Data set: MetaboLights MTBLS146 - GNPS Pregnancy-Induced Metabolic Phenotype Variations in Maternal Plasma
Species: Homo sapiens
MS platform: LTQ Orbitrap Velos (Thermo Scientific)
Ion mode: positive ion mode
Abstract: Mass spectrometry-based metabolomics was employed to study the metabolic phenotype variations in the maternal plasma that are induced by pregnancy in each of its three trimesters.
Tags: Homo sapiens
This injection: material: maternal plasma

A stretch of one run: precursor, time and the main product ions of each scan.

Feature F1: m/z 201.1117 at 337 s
101.0856 4 | 111.0853 29 | 129.0560 92 | 147.0437 8 | 154.9750 3 | 156.9803 4 | 165.1267 2 | 168.9955 7 | 173.0635 3 | 183.0801 100

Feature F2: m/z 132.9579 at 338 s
73.0992 5 | 86.0895 61 | 87.0789 47 | 88.0342 8 | 88.9938 100 | 91.0277 4 | 97.0695 6 | 100.9851 6 | 105.0843 22 | 114.9777 31

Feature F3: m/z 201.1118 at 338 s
111.1087 29 | 129.1129 96 | 147.0933 7 | 153.1198 2 | 155.0442 3 | 157.0421 5 | 165.1295 3 | 169.0702 6 | 173.0336 3 | 183.1515 100

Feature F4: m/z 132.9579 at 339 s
73.1008 4 | 87.1208 46 | 88.0415 8 | 89.0168 100 | 90.0549 4 | 91.0968 5 | 97.1294 9 | 101.0399 6 | 105.1114 21 | 115.0159 30

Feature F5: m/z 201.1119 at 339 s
101.0502 5 | 111.0815 29 | 129.0370 97 | 147.0172 7 | 154.9790 3 | 157.0027 5 | 165.0818 3 | 168.9987 7 | 173.0507 3 | 183.0831 100

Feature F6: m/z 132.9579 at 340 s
87.1078 48 | 88.0580 10 | 88.9774 100 | 90.0139 5 | 97.0247 5 | 101.0390 5 | 105.1142 18 | 114.0667 2 | 115.0335 31 | 116.1171 2

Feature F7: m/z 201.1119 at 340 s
101.1292 4 | 111.0940 30 | 129.0576 94 | 147.0487 7 | 155.0520 4 | 157.0199 5 | 165.1071 3 | 169.0148 7 | 173.1235 2 | 183.0711 100

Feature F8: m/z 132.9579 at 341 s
86.1184 56 | 87.1113 48 | 88.0408 8 | 88.9838 100 | 90.0906 5 | 97.1245 7 | 101.1008 6 | 105.1109 22 | 115.0245 33 | 116.0773 2

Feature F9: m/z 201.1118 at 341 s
101.1040 5 | 111.0841 28 | 129.0878 96 | 147.1461 6 | 154.9827 4 | 156.9911 5 | 165.1322 3 | 169.0115 6 | 173.0778 3 | 183.1239 100

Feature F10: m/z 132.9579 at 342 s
88.0474 9 | 89.0062 100 | 90.1208 5 | 97.0627 7 | 101.0575 5 | 105.0992 23 | 114.9976 32 | 116.0763 3

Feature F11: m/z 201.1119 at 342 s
88.1256 3 | 101.1112 5 | 111.0910 29 | 129.0529 94 | 147.0838 7 | 155.0246 4 | 157.0113 4 | 169.0375 6 | 173.1736 3 | 183.0865 100

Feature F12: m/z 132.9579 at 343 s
73.0123 3 | 87.1218 47 | 88.0429 7 | 88.9612 100 | 90.0340 5 | 91.1185 7 | 97.0447 6 | 101.0427 6 | 105.0974 19 | 114.9909 27

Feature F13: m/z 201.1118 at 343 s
101.0877 4 | 111.0706 28 | 129.0522 98 | 147.0566 7 | 154.9905 4 | 156.9728 5 | 165.1635 3 | 169.0366 6 | 173.0474 3 | 183.0840 100

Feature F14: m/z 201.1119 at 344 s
101.1029 4 | 111.0957 29 | 129.0819 96 | 147.1162 7 | 154.9836 4 | 156.9731 5 | 165.1429 3 | 169.0293 6 | 173.0616 3 | 183.0991 100

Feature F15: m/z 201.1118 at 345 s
88.1136 3 | 101.1189 3 | 111.1072 30 | 129.0504 96 | 147.0551 8 | 153.0933 2 | 154.9838 4 | 156.9977 4 | 168.9944 5 | 183.0797 100

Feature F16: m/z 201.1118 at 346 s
101.1120 5 | 111.0781 28 | 129.0659 96 | 147.0792 7 | 155.0020 4 | 157.0135 5 | 165.0849 2 | 169.0038 7 | 173.0871 4 | 183.1021 100

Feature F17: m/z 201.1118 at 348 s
111.0778 29 | 129.0644 98 | 147.0693 7 | 153.1505 2 | 155.0195 4 | 157.0150 5 | 159.1021 2 | 165.1031 3 | 169.0332 7 | 183.0670 100

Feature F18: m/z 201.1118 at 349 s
101.1043 4 | 111.0747 27 | 129.0721 100 | 147.0715 7 | 155.0196 4 | 157.0780 5 | 165.1776 3 | 169.0061 7 | 173.0890 3 | 183.0882 98

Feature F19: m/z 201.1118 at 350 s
88.1204 3 | 101.0915 4 | 111.0836 29 | 129.1001 94 | 147.0614 7 | 155.0070 4 | 156.9760 4 | 169.0875 6 | 173.0584 3 | 183.0822 100

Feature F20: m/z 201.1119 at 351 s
88.0971 3 | 101.1106 4 | 111.0942 29 | 129.0639 100 | 147.0533 7 | 153.0959 3 | 154.9805 3 | 157.0098 5 | 169.0339 7 | 183.0825 99

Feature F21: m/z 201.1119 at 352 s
88.0869 2 | 101.0786 4 | 111.0662 29 | 129.0702 96 | 147.0307 7 | 155.0168 4 | 157.0055 5 | 165.1048 3 | 169.0086 6 | 183.0868 100

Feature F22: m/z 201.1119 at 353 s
101.0882 4 | 111.0998 32 | 129.0623 98 | 147.0122 8 | 154.9935 4 | 156.9821 5 | 165.1393 3 | 169.0092 6 | 173.0779 3 | 183.0793 100

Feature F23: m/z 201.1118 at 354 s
101.0761 5 | 111.0993 31 | 129.0687 98 | 147.0718 7 | 155.0963 4 | 157.0013 5 | 165.0967 3 | 169.0678 6 | 173.0370 3 | 183.0923 100

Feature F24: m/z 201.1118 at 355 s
101.1259 4 | 111.1015 28 | 129.0931 93 | 147.0923 7 | 155.0350 4 | 156.9997 6 | 165.1111 3 | 169.0408 6 | 173.0448 4 | 183.1414 100

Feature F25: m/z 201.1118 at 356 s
101.1081 3 | 111.0801 28 | 129.0921 92 | 147.0747 7 | 155.0418 4 | 156.9938 5 | 165.1124 3 | 169.0600 5 | 173.0752 3 | 183.1028 100

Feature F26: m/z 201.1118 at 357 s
88.1214 3 | 101.1042 3 | 111.0626 30 | 129.0786 91 | 147.0639 7 | 155.0775 3 | 156.9835 5 | 168.9966 5 | 173.1349 4 | 183.0802 100

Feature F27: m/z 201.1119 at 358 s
101.1032 4 | 111.1190 27 | 129.0822 100 | 147.0653 8 | 155.0408 5 | 157.0037 5 | 165.1075 2 | 169.0150 6 | 173.0642 2 | 183.1039 98

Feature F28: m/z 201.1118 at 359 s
101.1140 4 | 111.0601 30 | 129.0455 90 | 147.0742 6 | 155.0096 4 | 156.9838 5 | 165.0729 2 | 169.0331 7 | 173.0389 3 | 183.1288 100

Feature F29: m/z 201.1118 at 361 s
88.0933 2 | 101.0887 4 | 111.0536 29 | 129.0573 95 | 147.0260 6 | 154.9668 3 | 157.0086 4 | 168.9748 7 | 173.0306 3 | 183.0656 100

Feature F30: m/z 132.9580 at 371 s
73.0903 3 | 87.0982 20 | 88.0669 6 | 89.0109 100 | 90.0010 5 | 91.1244 5 | 97.1016 6 | 101.0678 5 | 103.0863 1 | 115.0096 20

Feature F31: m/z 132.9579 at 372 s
87.1234 24 | 89.0272 100 | 90.0198 4 | 91.0634 4 | 97.0827 3 | 101.0389 6 | 102.8984 2 | 105.1075 14 | 115.0033 21 | 116.1451 2

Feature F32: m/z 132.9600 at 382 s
86.0811 20 | 87.0646 21 | 88.0194 7 | 88.9405 100 | 90.0897 4 | 91.0373 5 | 97.0280 5 | 100.9895 8 | 105.0448 16 | 114.9913 21

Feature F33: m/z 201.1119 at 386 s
111.1449 32 | 129.1070 100 | 147.0792 7 | 155.0641 4 | 157.0311 5 | 159.1731 2 | 165.2095 3 | 169.0257 9 | 173.0281 3 | 183.1152 98

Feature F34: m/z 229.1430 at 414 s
88.1177 4 | 101.1079 3 | 111.1081 5 | 129.1011 32 | 141.1336 4 | 142.0792 5 | 147.0822 38 | 193.1374 12 | 196.9661 3 | 211.1482 100

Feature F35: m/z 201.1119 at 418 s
111.1344 31 | 129.1023 97 | 147.0859 6 | 153.1520 2 | 155.0496 4 | 157.0628 6 | 165.1679 3 | 169.0581 8 | 173.1101 3 | 183.1200 100

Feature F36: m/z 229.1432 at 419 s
88.1231 3 | 111.1141 6 | 129.1016 32 | 141.1620 4 | 142.1505 5 | 147.1157 40 | 183.0736 2 | 193.1678 12 | 197.0717 2 | 211.1988 100

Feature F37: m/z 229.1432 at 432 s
83.1160 4 | 88.1162 4 | 101.1286 2 | 111.1069 5 | 129.1016 34 | 141.1095 4 | 147.0736 40 | 193.1192 11 | 197.0869 2 | 211.1441 100

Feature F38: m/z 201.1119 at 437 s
101.1296 4 | 111.1176 30 | 129.1045 99 | 147.0944 8 | 154.9724 4 | 157.0349 5 | 165.1385 3 | 169.1279 7 | 173.1422 3 | 183.1365 100

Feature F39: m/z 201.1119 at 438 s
101.1205 5 | 111.0772 29 | 129.0686 97 | 147.0819 7 | 153.1621 3 | 155.0789 4 | 157.0195 5 | 169.0580 8 | 173.1088 3 | 183.0998 100

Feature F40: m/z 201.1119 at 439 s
101.0920 4 | 111.1010 28 | 129.0778 91 | 147.0320 6 | 153.0471 2 | 154.9898 4 | 157.0188 5 | 169.0363 7 | 173.0429 2 | 183.0923 100

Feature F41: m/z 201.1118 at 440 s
101.1119 4 | 111.0850 28 | 129.0680 100 | 147.0552 7 | 154.9891 4 | 156.9984 4 | 165.0862 2 | 168.9798 7 | 173.0981 3 | 183.0934 99

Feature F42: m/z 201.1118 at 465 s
101.1038 4 | 111.0671 31 | 129.0838 100 | 147.0608 7 | 153.0849 2 | 155.0261 5 | 157.0038 6 | 165.0961 3 | 169.0204 11 | 183.1230 99

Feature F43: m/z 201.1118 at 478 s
111.1067 30 | 129.0907 94 | 147.0996 7 | 153.1845 2 | 155.0712 4 | 157.0125 6 | 165.1544 3 | 169.0168 11 | 173.0926 3 | 183.1010 100

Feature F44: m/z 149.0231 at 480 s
105.1458 2 | 107.0890 11 | 117.0186 20 | 118.9885 5 | 121.0520 100 | 131.0782 15 | 135.0626 2

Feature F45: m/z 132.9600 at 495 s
86.1027 12 | 87.0145 13 | 88.0508 5 | 88.9333 100 | 90.0174 3 | 97.0481 3 | 101.0106 20 | 104.0858 3 | 105.0578 14 | 115.1092 6

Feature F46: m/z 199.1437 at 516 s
100.0930 70 | 153.0554 17 | 154.1841 15 | 155.0486 32 | 156.0053 100 | 157.0217 9 | 163.1842 7 | 167.0296 28 | 171.0426 25 | 181.1153 71

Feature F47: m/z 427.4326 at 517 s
271.1078 1 | 338.8105 4 | 357.4095 8 | 395.3076 100 | 395.9397 90 | 413.3728 10

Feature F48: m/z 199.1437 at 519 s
100.1013 69 | 125.0714 8 | 139.0676 13 | 153.0687 23 | 155.0368 28 | 156.0009 100 | 157.1068 14 | 167.0980 23 | 171.0203 29 | 181.0717 90

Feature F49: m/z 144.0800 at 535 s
84.0372 57 | 99.1343 22 | 101.0621 52 | 102.0872 27 | 112.1084 81 | 114.1507 24 | 116.0984 45 | 117.1031 100 | 126.1002 67 | 127.0408 66

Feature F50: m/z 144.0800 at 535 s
69.9971 6 | 81.1117 3 | 101.0307 22 | 102.0556 5 | 103.1003 8 | 112.1530 74 | 117.0976 100 | 126.1473 67 | 127.1558 84 | 128.0807 11

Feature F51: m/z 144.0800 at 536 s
69.0852 21 | 85.0974 23 | 100.0594 15 | 101.0442 98 | 104.1319 7 | 115.0296 22 | 116.1327 31 | 126.1063 94 | 127.1077 100

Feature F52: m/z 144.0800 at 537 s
71.0128 10 | 84.0640 19 | 98.1341 43 | 99.1123 23 | 100.1091 15 | 100.9763 8 | 111.9961 19 | 117.1157 100 | 126.1279 41 | 127.1279 66

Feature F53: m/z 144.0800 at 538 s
58.0479 8 | 99.0748 23 | 101.0410 11 | 111.0865 8 | 117.0731 100 | 118.1047 11 | 121.8622 7 | 126.1708 17 | 127.0946 37 | 128.9764 18

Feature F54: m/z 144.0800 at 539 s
84.0070 9 | 99.0628 28 | 100.9927 11 | 102.1215 11 | 111.0270 5 | 112.1146 35 | 114.1266 6 | 117.1332 51 | 126.1105 19 | 127.1653 100

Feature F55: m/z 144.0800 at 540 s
84.0556 49 | 99.1228 54 | 100.0879 13 | 101.0390 21 | 102.1226 22 | 112.8970 6 | 115.0013 14 | 117.1102 81 | 127.1092 100 | 128.1571 9

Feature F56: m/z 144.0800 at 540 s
57.9995 3 | 99.1259 34 | 100.0550 6 | 101.0135 28 | 102.0859 13 | 113.0718 6 | 115.0734 2 | 116.1393 23 | 127.0842 100 | 133.0064 4

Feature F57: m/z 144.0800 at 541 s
85.0259 23 | 98.1302 31 | 99.0741 31 | 100.0719 16 | 101.0113 29 | 102.1127 13 | 111.0605 9 | 112.0916 55 | 126.1375 38 | 127.0538 100

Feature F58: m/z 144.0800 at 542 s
98.1204 25 | 99.0426 25 | 100.0621 16 | 101.0078 32 | 102.0666 16 | 112.1473 86 | 115.0029 10 | 116.1279 22 | 126.0535 29 | 127.0781 100

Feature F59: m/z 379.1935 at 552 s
249.1041 10 | 266.9982 19 | 305.2375 11 | 323.1214 100 | 333.2198 11 | 334.3065 8 | 335.1676 7 | 347.1398 12 | 361.2985 17 | 368.9085 7

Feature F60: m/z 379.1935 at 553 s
248.9091 11 | 267.0910 17 | 305.2177 10 | 323.0924 100 | 333.2741 8 | 334.3931 9 | 335.2747 9 | 336.3419 6 | 347.2858 7 | 361.3129 21

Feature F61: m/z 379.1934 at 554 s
249.0929 9 | 266.9965 15 | 305.1375 10 | 323.0820 100 | 333.2255 10 | 334.2919 8 | 335.2234 9 | 347.2087 9 | 360.7198 5 | 361.3453 16

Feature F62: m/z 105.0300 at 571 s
58.0731 8 | 72.1019 1 | 73.1022 5 | 75.0466 2 | 77.0519 100 | 87.1042 11

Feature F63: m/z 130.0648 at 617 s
74.0490 100 | 84.0769 54 | 85.0267 16 | 85.9780 11 | 86.9686 64 | 98.0915 33 | 99.1357 7 | 102.0653 28 | 112.0821 23 | 113.0537 9

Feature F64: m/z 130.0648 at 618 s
74.0693 100 | 84.0887 49 | 85.0050 13 | 86.0919 10 | 86.9790 52 | 97.0524 3 | 102.1254 16 | 103.0990 5 | 112.0105 22 | 113.1463 12

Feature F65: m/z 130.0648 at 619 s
84.0742 71 | 85.0684 16 | 86.0562 26 | 86.9874 100 | 98.0945 33 | 101.0555 5 | 102.1357 29 | 103.0606 8 | 112.0823 36 | 113.0940 18

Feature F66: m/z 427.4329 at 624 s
339.7001 100 | 395.4492 84 | 396.1263 36 | 413.4352 6

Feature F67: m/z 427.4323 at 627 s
340.0687 2 | 357.4132 6 | 395.3849 100 | 396.0031 77 | 409.3302 1 | 413.4710 8

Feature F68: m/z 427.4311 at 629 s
271.1566 2 | 338.2000 3 | 357.4365 24 | 381.3625 3 | 393.4679 5 | 394.9308 100 | 409.3141 5 | 413.4208 36 | 414.1575 2 | 415.1723 1

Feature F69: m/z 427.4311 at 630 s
357.4185 5 | 395.4620 100 | 409.3423 1 | 413.4072 8

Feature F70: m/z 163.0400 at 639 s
89.0745 5 | 107.1463 21 | 130.9897 30 | 131.9933 3 | 133.0528 100 | 134.0262 13 | 135.0878 23 | 145.1681 8 | 149.0598 8 | 150.0838 2

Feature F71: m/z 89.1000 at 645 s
57.0544 100 | 60.0522 16 | 75.0147 21

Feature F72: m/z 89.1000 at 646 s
57.0874 81 | 59.0430 41 | 60.9214 3 | 71.0643 100 | 73.0310 11 | 75.0071 16 | 77.0732 14 | 79.0393 4

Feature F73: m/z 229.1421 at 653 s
88.0870 4 | 129.1016 41 | 141.0862 6 | 147.1120 40 | 173.1016 5 | 193.2179 9 | 197.1666 8 | 201.1561 8 | 211.1786 100 | 212.1831 6

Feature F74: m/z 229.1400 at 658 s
88.0891 5 | 111.1479 6 | 129.0749 33 | 147.0299 46 | 187.1489 14 | 193.1450 10 | 197.0931 13 | 201.1928 6 | 211.1380 100 | 212.0363 8

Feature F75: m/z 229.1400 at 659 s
111.0386 8 | 129.1554 35 | 147.0709 49 | 169.1466 6 | 187.2418 16 | 193.1996 14 | 197.1208 11 | 201.2021 10 | 211.1115 100 | 212.2427 7

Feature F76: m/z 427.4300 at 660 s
338.2073 1 | 394.8197 16 | 395.4736 100 | 396.0926 2 | 399.2676 1 | 409.3816 4 | 410.3475 1 | 413.4156 8

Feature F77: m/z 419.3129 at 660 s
127.1607 39 | 149.0406 17 | 266.2679 4 | 275.1930 100 | 293.2539 41 | 375.2776 4 | 391.3182 8 | 400.4476 9 | 401.3989 26 | 402.4358 5

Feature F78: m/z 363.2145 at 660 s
121.1049 9 | 251.2145 8 | 267.2498 26 | 269.2483 13 | 281.2605 15 | 291.2697 16 | 297.2850 20 | 309.2798 58 | 327.3010 100 | 345.3378 55

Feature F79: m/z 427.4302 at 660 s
271.1147 1 | 357.4236 5 | 394.8750 15 | 395.4762 100 | 396.1494 3 | 399.3883 1 | 409.3628 4 | 410.2978 1 | 413.4215 9

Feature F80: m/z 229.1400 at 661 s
83.0772 5 | 111.0136 8 | 129.0484 29 | 147.0713 52 | 187.1531 15 | 193.1305 11 | 197.1419 12 | 201.1885 6 | 211.1436 100 | 212.1964 5

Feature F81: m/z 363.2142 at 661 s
121.1006 11 | 267.2607 28 | 269.2435 15 | 279.2384 9 | 281.2205 18 | 291.2438 16 | 297.2766 22 | 309.2836 63 | 327.2794 100 | 345.2757 62

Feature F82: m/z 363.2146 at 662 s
121.0978 11 | 267.2445 24 | 269.2614 13 | 279.2404 9 | 281.2564 16 | 291.2465 18 | 297.2802 20 | 309.2830 60 | 327.2909 100 | 345.2465 60

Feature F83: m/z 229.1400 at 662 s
111.0686 5 | 129.0501 35 | 147.0478 39 | 183.1530 5 | 187.1422 19 | 193.1315 12 | 197.1169 12 | 201.1489 10 | 211.1219 100 | 212.2182 7

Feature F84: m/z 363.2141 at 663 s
121.1207 10 | 249.2396 8 | 267.2699 27 | 269.2686 13 | 281.2665 16 | 291.2608 16 | 297.2935 23 | 309.2991 62 | 327.3138 100 | 345.3258 56

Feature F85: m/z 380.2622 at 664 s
121.0388 3 | 135.0455 2 | 139.0603 9 | 153.0246 4 | 167.0893 24 | 181.0984 9 | 209.1030 19 | 210.0890 100 | 279.2470 23 | 280.2276 30

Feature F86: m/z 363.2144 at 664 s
121.1108 9 | 267.2502 29 | 269.2578 14 | 279.2693 9 | 281.2823 15 | 291.3027 17 | 297.3010 19 | 309.3174 58 | 327.3033 100 | 345.3015 61

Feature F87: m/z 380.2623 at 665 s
121.0311 2 | 138.9937 8 | 153.0023 5 | 167.0259 19 | 181.0531 9 | 209.0664 21 | 210.0574 100 | 279.1641 16 | 280.1950 21 | 336.3259 3

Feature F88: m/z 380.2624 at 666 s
138.9897 7 | 153.0579 5 | 167.0344 17 | 181.0414 10 | 209.0962 21 | 210.0778 100 | 210.9702 2 | 279.2152 14 | 280.2242 21 | 336.2971 3

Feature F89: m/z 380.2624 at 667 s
120.9481 3 | 139.0301 7 | 153.0559 5 | 167.0627 18 | 181.0652 12 | 209.1170 20 | 210.0955 100 | 279.2325 14 | 280.2476 23 | 336.3521 3

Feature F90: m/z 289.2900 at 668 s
88.1246 25 | 106.1386 100 | 107.1217 10 | 244.2695 1 | 271.3393 11

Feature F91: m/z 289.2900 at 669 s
88.1252 30 | 89.1092 2 | 106.1392 100 | 107.1227 7 | 244.3064 5 | 245.3069 1

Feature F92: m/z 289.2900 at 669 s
107.1378 100 | 198.2053 2 | 215.1898 3 | 243.2424 2 | 246.2361 1 | 256.1240 1 | 257.1330 6 | 258.2680 3 | 259.1288 1 | 273.1081 2

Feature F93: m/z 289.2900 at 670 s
107.1260 100 | 177.2167 5 | 199.1556 2 | 201.2167 5 | 202.2521 4 | 215.2564 4 | 243.2491 7 | 257.1701 5 | 261.2498 6 | 273.1116 3

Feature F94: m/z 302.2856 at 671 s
104.1329 12 | 132.1334 38 | 173.1818 12 | 183.1644 20 | 201.1964 100 | 202.1637 36 | 220.2285 4 | 228.2660 8 | 246.3001 18 | 285.2791 36

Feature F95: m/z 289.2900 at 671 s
118.1478 35 | 189.2095 31 | 202.2104 100 | 203.2134 18 | 215.2738 18 | 217.1886 16 | 229.2839 19 | 257.2815 27 | 258.0115 20 | 261.2632 17

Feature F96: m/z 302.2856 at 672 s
104.0831 14 | 131.0808 7 | 132.0821 43 | 173.1398 13 | 183.1392 22 | 201.1136 100 | 202.1361 40 | 228.2292 11 | 246.2380 19 | 285.2505 24

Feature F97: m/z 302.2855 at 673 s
104.0970 19 | 131.0876 13 | 132.0724 58 | 173.1389 13 | 183.1345 21 | 201.1631 100 | 202.1396 39 | 228.2141 9 | 246.2434 19 | 285.1620 17

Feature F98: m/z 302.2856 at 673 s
103.0816 11 | 104.0836 28 | 131.1064 19 | 132.0977 82 | 158.1720 15 | 173.1436 13 | 183.1653 20 | 201.1694 100 | 202.1633 47 | 228.2540 11

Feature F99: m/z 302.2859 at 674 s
103.1013 13 | 104.1397 32 | 131.1423 22 | 132.1230 91 | 158.1862 16 | 173.1479 11 | 176.1859 12 | 183.1643 22 | 201.2040 100 | 202.1869 42

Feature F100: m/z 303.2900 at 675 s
132.1525 100 | 133.1101 13 | 150.1437 8 | 158.1731 15 | 173.1701 8 | 176.1991 11 | 183.1830 13 | 201.1901 60 | 202.1943 44 | 246.2990 11

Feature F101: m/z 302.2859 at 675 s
103.0862 14 | 104.0903 33 | 131.1137 27 | 132.1024 96 | 158.1394 16 | 173.2182 14 | 183.1559 22 | 201.1647 100 | 202.1504 43 | 246.2655 18

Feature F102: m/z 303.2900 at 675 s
132.1385 100 | 133.1208 11 | 150.1526 8 | 158.1893 17 | 173.1739 10 | 176.1836 11 | 183.1693 15 | 201.1837 74 | 202.1619 46 | 246.2853 13

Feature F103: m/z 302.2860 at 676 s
103.1198 14 | 104.1223 32 | 131.1539 26 | 132.1079 95 | 158.1541 13 | 173.1517 14 | 176.1769 10 | 183.1904 21 | 201.1755 100 | 202.1737 41

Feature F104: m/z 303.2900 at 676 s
132.1522 100 | 133.0939 11 | 150.1431 8 | 158.1591 16 | 173.1275 9 | 176.1749 13 | 183.1660 15 | 201.1851 68 | 202.1439 42 | 246.2711 12

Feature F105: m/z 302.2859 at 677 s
103.1094 12 | 104.0989 31 | 131.1308 22 | 132.1167 95 | 158.1462 14 | 173.1650 13 | 183.1589 20 | 201.1862 100 | 202.1698 44 | 246.2897 16

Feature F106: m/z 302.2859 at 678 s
103.1221 12 | 104.1175 30 | 131.1324 23 | 132.1403 92 | 158.1534 15 | 173.1792 14 | 183.1733 21 | 201.2091 100 | 202.1734 45 | 246.2620 16

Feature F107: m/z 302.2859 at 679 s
103.0778 15 | 104.0735 32 | 131.1096 25 | 132.1080 100 | 158.1109 17 | 173.1193 13 | 183.1124 25 | 201.1167 98 | 202.1406 45 | 246.2607 19

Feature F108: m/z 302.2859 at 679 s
103.1133 14 | 104.1055 37 | 131.1183 25 | 132.0883 100 | 158.1673 18 | 173.1160 12 | 183.1401 20 | 201.1401 92 | 202.1453 44 | 246.2811 18

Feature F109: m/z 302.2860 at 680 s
103.0843 16 | 104.0998 34 | 131.0859 28 | 132.0884 100 | 158.1322 19 | 173.0904 12 | 183.1371 18 | 201.1467 90 | 202.1365 42 | 246.2655 16

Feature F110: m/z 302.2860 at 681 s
103.0909 13 | 104.0807 36 | 131.1129 27 | 132.0820 100 | 158.1241 15 | 173.1472 13 | 183.1361 18 | 201.1536 87 | 202.1443 39 | 246.2854 15

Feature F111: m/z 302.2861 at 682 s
103.1343 14 | 104.1056 35 | 131.1429 26 | 132.1296 100 | 158.1539 17 | 176.1635 13 | 183.1564 17 | 201.1794 83 | 202.1526 37 | 246.3099 14

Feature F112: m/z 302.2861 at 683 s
103.0884 12 | 104.1011 31 | 131.1329 26 | 132.1074 100 | 158.1735 15 | 173.1197 12 | 176.1628 13 | 183.1500 18 | 201.1192 85 | 202.1444 45

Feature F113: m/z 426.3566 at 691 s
157.0659 12 | 241.1788 13 | 247.3032 30 | 255.2007 25 | 265.3097 55 | 269.2184 29 | 283.2423 35 | 297.2475 29 | 311.2705 30 | 367.3337 100

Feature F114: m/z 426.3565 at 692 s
157.0799 12 | 227.2094 9 | 241.2139 14 | 255.2385 23 | 269.2493 29 | 283.2979 35 | 297.3020 32 | 311.3292 28 | 325.3333 10 | 367.3400 100

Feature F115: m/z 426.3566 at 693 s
157.0709 12 | 241.1940 15 | 247.3004 32 | 255.2160 24 | 265.3197 49 | 269.2291 25 | 283.2674 36 | 297.3123 32 | 311.3160 28 | 367.3600 100

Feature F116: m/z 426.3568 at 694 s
157.0884 11 | 227.1814 9 | 241.2072 16 | 255.2246 23 | 265.3149 51 | 269.2597 26 | 283.2777 36 | 297.3003 28 | 311.3021 24 | 367.3942 100

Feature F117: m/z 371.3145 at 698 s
111.1192 13 | 129.1036 47 | 147.0678 38 | 241.2003 39 | 259.2416 100 | 311.0905 12 | 339.2968 24 | 352.6905 3 | 353.3552 8 | 355.1880 2

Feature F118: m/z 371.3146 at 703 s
111.1319 13 | 129.1017 46 | 147.0890 38 | 241.2091 35 | 259.2614 100 | 311.0927 16 | 325.3875 5 | 339.3154 26 | 353.3492 8 | 355.0663 4
